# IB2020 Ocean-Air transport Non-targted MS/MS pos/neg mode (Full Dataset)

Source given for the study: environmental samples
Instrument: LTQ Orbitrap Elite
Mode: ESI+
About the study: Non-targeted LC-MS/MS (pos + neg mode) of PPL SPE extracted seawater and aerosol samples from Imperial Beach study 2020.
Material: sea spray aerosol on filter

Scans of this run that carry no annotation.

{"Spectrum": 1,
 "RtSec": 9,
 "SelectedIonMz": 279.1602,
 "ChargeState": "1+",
 "mzs": [75.960,87.974,107.085,159.803,163.075,167.034,191.106,243.175,251.107,261.111,261.148,261.186,261.216,279.160],
 "intensities": [39,35,41,45,66,40,42,42,39,38,100,70,45,92]}

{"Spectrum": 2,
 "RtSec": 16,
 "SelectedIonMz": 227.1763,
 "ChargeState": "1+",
 "mzs": [100.112,209.164,227.175],
 "intensities": [64,42,100]}

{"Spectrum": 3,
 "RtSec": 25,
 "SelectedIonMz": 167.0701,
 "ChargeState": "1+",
 "mzs": [79.054,93.070,97.065,105.033,107.049,107.085,109.064,109.101,111.044,121.064,121.101,123.044,123.080,125.059,125.096,139.038,139.075,149.023,149.059,149.096,165.070,167.073],
 "intensities": [12,4,4,2,2,5,3,2,2,13,5,4,4,6,5,7,14,7,10,8,3,100]}

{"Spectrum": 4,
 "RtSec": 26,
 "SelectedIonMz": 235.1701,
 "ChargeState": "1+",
 "mzs": [111.053,133.101,151.038,161.059,165.089,175.074,175.111,175.146,177.090,179.105,189.053,189.091,193.049,193.084,193.121,207.064,207.100,217.085,217.121,217.157,217.192,235.168],
 "intensities": [12,5,29,4,3,7,9,4,6,6,7,12,6,7,5,7,6,8,10,10,5,100]}

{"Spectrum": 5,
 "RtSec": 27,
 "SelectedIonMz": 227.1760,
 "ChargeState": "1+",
 "mzs": [100.111,209.164,227.174],
 "intensities": [61,42,100]}

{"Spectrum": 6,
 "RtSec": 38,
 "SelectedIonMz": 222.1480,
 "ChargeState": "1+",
 "mzs": [162.127,164.106,176.106,190.121,204.101,204.137,222.146],
 "intensities": [6,15,4,3,9,69,100]}

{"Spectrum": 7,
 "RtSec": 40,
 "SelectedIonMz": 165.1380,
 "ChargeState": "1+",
 "mzs": [105.069,119.085,123.080,137.059,137.095,147.080,165.138],
 "intensities": [1,1,1,2,1,1,100]}

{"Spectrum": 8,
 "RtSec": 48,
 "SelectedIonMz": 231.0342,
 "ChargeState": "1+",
 "mzs": [147.013,155.018,161.096,171.117,173.029,183.014,185.096,185.133,189.026,189.055,189.093,189.128,197.187,202.128,203.040,203.107,213.054,213.091,213.128,221.033,221.051,231.034],
 "intensities": [6,3,3,2,2,6,4,3,3,3,3,3,2,2,5,3,2,6,3,4,11,100]}

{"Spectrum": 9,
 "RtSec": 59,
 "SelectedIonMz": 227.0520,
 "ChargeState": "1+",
 "mzs": [100.111,209.092,209.164,227.052],
 "intensities": [90,4,56,100]}

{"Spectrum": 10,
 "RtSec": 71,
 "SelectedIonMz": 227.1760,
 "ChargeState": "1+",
 "mzs": [100.111,181.048,209.043,209.164,227.175],
 "intensities": [62,3,4,41,100]}

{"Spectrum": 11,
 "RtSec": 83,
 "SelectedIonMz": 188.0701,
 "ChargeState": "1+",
 "mzs": [106.086,114.091,128.070,130.122,142.086,160.074,160.112,168.056,170.036,170.081,188.070],
 "intensities": [2,1,1,1,1,1,2,1,1,1,100]}

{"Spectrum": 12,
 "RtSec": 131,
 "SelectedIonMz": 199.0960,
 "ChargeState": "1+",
 "mzs": [95.049,99.044,105.033,121.064,135.080,139.039,139.075,153.055,153.090,163.075,169.132,171.080,181.048,181.085,181.133,199.098],
 "intensities": [5,77,6,5,23,6,24,5,9,42,4,4,4,45,8,100]}

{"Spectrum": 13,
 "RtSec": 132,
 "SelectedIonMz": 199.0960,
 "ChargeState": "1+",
 "mzs": [71.049,95.049,99.044,105.033,121.064,135.080,139.038,139.075,153.090,163.075,181.086,181.133,199.098],
 "intensities": [5,7,93,9,5,25,5,28,9,48,49,7,100]}

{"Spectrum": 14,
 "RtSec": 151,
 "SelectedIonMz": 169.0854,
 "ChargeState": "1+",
 "mzs": [81.069,95.085,99.044,109.064,111.044,123.080,127.075,141.054,141.091,151.075,169.087],
 "intensities": [5,2,2,28,5,20,46,2,17,28,100]}

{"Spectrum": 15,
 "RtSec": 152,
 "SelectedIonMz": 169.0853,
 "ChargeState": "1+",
 "mzs": [81.069,95.085,99.043,109.064,111.044,123.080,127.075,141.090,151.075,169.087],
 "intensities": [3,2,2,17,3,13,40,14,24,100]}

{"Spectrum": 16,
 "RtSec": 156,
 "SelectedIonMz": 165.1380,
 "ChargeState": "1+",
 "mzs": [119.085,123.080,137.059,137.096,147.080,165.138],
 "intensities": [2,2,1,1,2,100]}

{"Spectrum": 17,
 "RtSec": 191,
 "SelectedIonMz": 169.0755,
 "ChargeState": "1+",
 "mzs": [109.064,111.044,113.107,123.080,127.075,151.075,169.075],
 "intensities": [1,1,1,1,1,1,100]}

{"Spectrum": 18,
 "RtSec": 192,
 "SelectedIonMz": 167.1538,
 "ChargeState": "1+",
 "mzs": [167.060,167.072,167.118,167.154],
 "intensities": [34,55,4,100]}

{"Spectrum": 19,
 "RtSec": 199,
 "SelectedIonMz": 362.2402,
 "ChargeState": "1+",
 "mzs": [361.182,362.240],
 "intensities": [2,100]}

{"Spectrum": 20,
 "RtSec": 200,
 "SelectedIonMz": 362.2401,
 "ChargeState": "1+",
 "mzs": [361.183,362.240],
 "intensities": [2,100]}

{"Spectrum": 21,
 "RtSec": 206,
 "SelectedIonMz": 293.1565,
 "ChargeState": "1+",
 "mzs": [105.033,171.120,172.124,275.146,293.157],
 "intensities": [4,97,7,5,100]}

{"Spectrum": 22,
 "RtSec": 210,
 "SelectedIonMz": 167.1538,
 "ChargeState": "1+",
 "mzs": [121.064,167.154],
 "intensities": [1,100]}

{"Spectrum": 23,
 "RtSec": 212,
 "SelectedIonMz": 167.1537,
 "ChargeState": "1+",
 "mzs": [121.064,167.154],
 "intensities": [1,100]}

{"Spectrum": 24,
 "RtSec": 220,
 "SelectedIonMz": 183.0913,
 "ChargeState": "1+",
 "mzs": [141.091,165.091,183.091],
 "intensities": [1,1,100]}

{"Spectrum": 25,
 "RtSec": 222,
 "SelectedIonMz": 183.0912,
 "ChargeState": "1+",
 "mzs": [141.090,165.090,183.091],
 "intensities": [1,1,100]}

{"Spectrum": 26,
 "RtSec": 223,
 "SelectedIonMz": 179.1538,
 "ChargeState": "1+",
 "mzs": [178.065,179.059,179.072,179.084,179.154],
 "intensities": [3,15,12,5,100]}

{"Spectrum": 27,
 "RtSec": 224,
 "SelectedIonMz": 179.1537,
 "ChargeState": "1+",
 "mzs": [178.064,179.059,179.072,179.084,179.154],
 "intensities": [2,12,12,5,100]}

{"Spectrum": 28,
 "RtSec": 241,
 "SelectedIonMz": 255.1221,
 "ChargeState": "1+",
 "mzs": [109.064,111.043,113.059,114.091,123.080,139.111,149.096,151.075,153.090,159.080,161.059,167.106,169.085,173.095,177.090,181.086,191.106,195.101,201.090,209.117,219.101,237.111],
 "intensities": [12,15,7,13,12,32,23,20,7,10,11,29,11,14,39,7,100,21,47,64,78,50]}

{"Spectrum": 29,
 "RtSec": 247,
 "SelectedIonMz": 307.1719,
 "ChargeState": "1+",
 "mzs": [185.136,186.139,307.173],
 "intensities": [100,6,83]}

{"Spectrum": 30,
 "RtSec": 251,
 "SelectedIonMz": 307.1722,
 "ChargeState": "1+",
 "mzs": [185.136,186.139,307.173],
 "intensities": [100,7,80]}
